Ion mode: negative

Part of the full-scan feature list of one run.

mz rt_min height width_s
143.900 13.47 1.0e1 8
113.929 13.49 5.1e0 5
125.929 13.50 9.1e0 17
101.969 13.50 7.1e0 8
136.895 13.52 7.1e0 11
501.160 13.54 5.1e0 6
117.930 13.55 1.9e1 23
176.855 13.55 1.5e1 12
134.895 13.55 1.2e1 16
137.013 13.55 7.1e0 8
297.246 13.57 6.1e0 8
757.466 13.57 5.1e0 11
713.191 13.59 8.1e0 8
169.878 13.59 8.1e0 8
184.887 13.59 5.1e0 10
309.173 13.60 2.2e1 6
161.895 13.60 1.7e1 19
158.892 13.62 1.0e1 10
146.936 13.64 8.1e0 6
101.939 13.64 5.1e0 7
104.933 13.64 4.1e0 11
142.888 13.66 1.5e1 15
164.896 13.67 1.4e1 5
102.934 13.71 1.0e1 5
143.898 13.72 8.1e0 8
127.930 13.72 6.1e0 9
714.194 13.72 6.1e0 11
1226.209 13.72 4.1e0 10
311.170 13.74 1.4e1 10
112.987 13.76 1.6e1 5
114.936 13.76 1.1e1 5
713.176 13.81 1.5e1 11
757.474 13.81 8.1e0 10
143.899 13.83 1.0e1 21
144.881 13.84 1.3e1 13
593.161 13.84 5.1e0 11
137.009 13.88 1.4e1 14
713.197 13.88 1.3e1 13
102.932 13.88 7.1e0 29
847.513 13.88 4.1e0 12
